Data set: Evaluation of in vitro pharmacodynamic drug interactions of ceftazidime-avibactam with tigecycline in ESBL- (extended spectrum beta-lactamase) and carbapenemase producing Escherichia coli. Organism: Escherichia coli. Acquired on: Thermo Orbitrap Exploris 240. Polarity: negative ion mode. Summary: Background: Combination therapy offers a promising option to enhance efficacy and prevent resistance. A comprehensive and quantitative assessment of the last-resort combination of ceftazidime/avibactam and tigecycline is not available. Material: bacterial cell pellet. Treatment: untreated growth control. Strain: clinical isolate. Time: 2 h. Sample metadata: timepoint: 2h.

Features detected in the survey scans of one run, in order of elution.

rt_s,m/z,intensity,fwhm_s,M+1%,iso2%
449,209.9343,2.6e5,26,18,39
449,288.9090,2.4e5,22,-,-
449,254.9387,2.3e5,14,-,-
449,154.9475,2.1e5,14,-,-
449,168.9143,1.9e5,41,-,-
449,196.9944,1.9e5,14,-,-
449,166.9839,1.8e5,14,-,-
449,199.9540,1.7e5,15,-,-
449,275.9353,1.5e5,16,-,-
449,222.9907,1.5e5,17,-,-
449,251.9453,1.5e5,15,-,-
449,241.0014,1.4e5,16,-,-
449,217.0299,1.3e5,10,-,-
449,328.1687,1.1e5,11,-,-
449,306.0767,9.6e4,14,-,-
449,317.9526,9.2e4,8,-,-
449,299.9717,9.2e4,20,-,-
449,328.9591,9.1e4,13,-,-
449,440.9924,8.9e4,20,30,-
449,173.9576,8.9e4,15,-,-
449,302.9280,7.6e4,14,-,-
450,276.9316,5.7e5,16,-,-
450,215.0329,3.6e5,14,-,-
450,234.9311,2.2e5,16,-,-
450,277.9778,1.5e5,14,-,-
450,236.1055,1.5e5,9,-,-
450,166.0544,9.7e4,11,-,-
450,221.1547,9.5e4,16,-,-
450,165.8401,7.9e4,8,-,-
450,434.8928,1.1e5,14,46,-
450,175.0014,9.8e4,8,-,-
450,331.1497,9.4e4,8,-,-
450,308.0712,8.5e4,8,-,-
451,275.9817,2.3e5,15,-,-
451,315.9565,2.0e5,8,-,-
451,70.9461,1.3e5,11,-,-
451,216.9649,8.8e4,13,-,-
451,314.9578,1.2e6,8,-,-
451,224.0606,2.9e5,7,-,-
451,169.0603,1.8e5,7,-,-
451,319.0078,1.7e5,9,-,-
451,321.9508,1.5e5,6,-,-
451,318.9519,1.3e5,7,-,-
451,356.9156,8.0e4,15,-,-
451,324.9448,7.2e4,18,-,-
451,302.0377,7.0e4,5,-,-
452,180.0667,9.7e5,6,12,-
452,222.0635,9.4e5,6,-,-
452,316.9548,7.4e5,8,-,-
452,185.0835,6.5e5,6,-,-
452,260.0193,3.2e5,8,-,-
452,173.0043,2.4e5,14,-,-
452,241.0305,2.4e5,9,-,-
452,300.0408,1.7e5,5,-,-
452,262.0166,1.3e5,7,-,-
452,319.9540,1.2e5,6,-,-
452,323.9483,1.1e5,5,-,-
452,368.0383,1.1e5,8,-,-
452,280.9379,1.1e5,17,-,-
452,246.0425,8.9e4,7,-,-
452,411.1371,8.2e4,4,-,-
452,308.9377,7.7e4,8,-,-
452,264.0641,7.6e4,6,-,-
453,133.0522,1.0e6,4,-,-
453,282.0067,6.3e5,12,13,25
453,229.0831,4.8e5,6,-,-
453,313.9600,2.8e5,7,-,-
453,244.0454,2.4e5,7,-,-
453,96.9222,2.1e5,13,-,-
453,431.1272,1.5e5,7,16,55
453,222.9681,1.5e5,16,-,-
453,268.9014,1.4e5,13,-,-
453,154.0606,1.1e5,7,-,-
453,200.9513,1.0e5,14,-,-
453,360.9352,9.8e4,12,-,-
453,72.9432,9.4e4,16,-,-
453,185.0569,9.2e4,5,-,-
453,378.0187,8.1e4,7,-,-
453,173.8313,4.1e5,9,-,-
453,231.0719,2.0e5,7,-,-
453,253.9417,1.1e5,14,-,-
453,281.0101,1.1e5,11,-,-
453,277.9313,1.1e5,16,-,-
453,145.0507,9.5e4,11,-,-
453,236.9281,8.3e4,14,-,-
453,307.0937,7.9e4,4,-,-
454,199.0457,2.5e5,11,-,-
454,276.0569,1.1e5,6,-,-
454,96.9697,1.1e5,16,-,-
454,170.8296,9.8e4,4,-,-
455,117.0194,1.0e6,10,6,-
455,204.0878,2.6e5,7,12,-
456,259.9207,1.3e5,14,-,-
456,233.9243,9.1e4,16,-,-
456,292.9459,8.6e4,14,-,-
456,173.0820,8.2e4,12,-,-
456,156.9311,7.8e4,30,-,-
457,152.9368,3.0e5,32,-,-
457,136.8633,1.4e5,9,-,-
458,173.8313,4.0e5,4,-,-
458,154.0577,3.9e5,55,-,-
458,154.9339,2.7e5,29,-,-
458,183.9306,1.7e5,3,-,-
458,224.0405,3.1e5,4,-,-
458,212.9286,8.5e4,16,-,-
459,164.8363,9.4e5,10,-,-
459,189.8612,9.5e4,4,-,-
459,202.0291,8.5e4,13,-,-
459,302.0177,7.8e4,4,-,-
460,174.8291,1.9e6,9,-,-
460,141.0171,1.1e6,4,-,-
460,134.8948,1.0e6,5,-,-
460,166.8351,8.6e5,14,-,-
460,132.8680,5.8e5,14,-,-
460,173.8314,5.6e5,8,-,-
460,194.9060,2.9e5,11,-,-
460,169.8316,1.9e5,26,-,-
460,136.8634,1.4e5,10,-,-
460,92.9281,9.6e5,6,-,-
460,158.0405,3.3e5,6,-,-
461,179.9557,2.5e5,9,-,-
461,217.0199,1.4e5,12,-,-
461,240.9697,9.0e4,10,-,-
461,123.9022,9.0e4,11,-,-
461,146.0460,9.0e4,6,-,-
461,180.0879,8.6e4,5,-,-
462,159.9056,1.5e6,7,9,-
462,141.0171,1.2e6,3,5,-
462,257.8193,9.0e5,9,-,-
462,255.8222,8.8e5,9,-,-
462,217.0031,7.7e5,12,-,-
462,186.9248,4.9e5,7,-,-
462,136.8922,3.2e5,3,-,-
462,259.8162,3.2e5,9,-,-
462,219.8454,1.7e5,9,-,-
462,202.0264,1.6e5,12,-,-
462,170.8386,8.0e4,2,-,-
462,258.8191,7.6e4,4,-,-
463,183.9310,1.4e6,7,10,31
463,166.8365,5.2e5,9,-,-
463,156.9910,3.1e5,11,-,-
463,206.9746,1.7e5,7,-,-
463,221.8425,1.0e5,10,-,-
463,176.8296,7.8e4,8,-,-
463,134.8948,1.1e6,6,-,-
463,132.8680,6.0e5,6,-,-
463,203.0232,1.9e5,13,-,-
463,181.9529,1.0e5,10,-,-
463,234.9759,8.4e4,10,-,-
464,235.9738,1.5e5,12,-,-
464,161.9030,1.3e5,9,-,-
464,261.8925,7.6e4,9,-,-
466,159.9056,1.2e6,3,-,-
466,92.9281,9.5e5,4,-,-
466,172.8425,1.2e5,14,-,-
466,193.8156,8.8e4,12,-,-
466,133.0522,1.7e5,3,-,-
466,174.8396,9.8e4,13,-,-
467,60.0173,2.1e6,2,2,-
468,170.9114,1.1e5,17,-,-
468,330.9191,7.0e5,7,-,-
468,258.9211,4.2e5,14,-,-
468,276.9317,4.0e5,12,-,-
468,332.9162,3.0e5,7,-,-
468,275.9354,1.1e5,13,-,-
468,259.9208,7.7e4,12,-,-
469,117.0194,1.8e6,3,-,-
469,133.0522,2.4e5,3,-,-
469,199.9541,8.3e4,13,-,-
470,60.0173,1.2e6,3,-,-
470,140.9760,7.4e4,12,-,-
472,70.9461,1.2e5,9,-,-
472,201.1134,9.5e4,9,-,-
473,73.0295,5.4e5,6,-,-
473,145.0508,2.1e5,9,-,-
473,88.0041,1.7e5,12,-,-
473,128.0354,1.3e6,13,6,-
473,133.0522,2.9e5,7,-,-
473,112.9857,2.9e5,14,-,-
473,131.0351,2.5e5,9,8,-
473,159.0664,1.2e5,11,-,-
473,171.8343,1.0e5,3,-,-
473,99.0088,9.1e4,9,-,-
473,102.0197,8.8e4,10,-,-
473,121.0329,8.5e4,8,-,-
474,187.0977,2.7e5,9,12,-
474,173.0820,2.4e5,9,-,-
474,151.0263,8.9e4,10,-,-
475,75.0088,4.5e5,18,-,-
475,116.0354,3.0e5,12,7,-
475,105.0194,1.3e5,9,-,-
475,98.0248,1.2e5,19,-,-
475,257.9248,1.0e5,14,-,-
475,112.9994,7.6e4,11,-,-
475,135.0760,1.0e5,26,-,-
476,329.9228,1.8e5,7,-,-
476,171.8343,1.7e5,3,-,-
477,176.8262,3.2e5,4,-,-
477,130.9574,7.3e4,19,-,-
478,208.9347,1.3e6,5,-,-
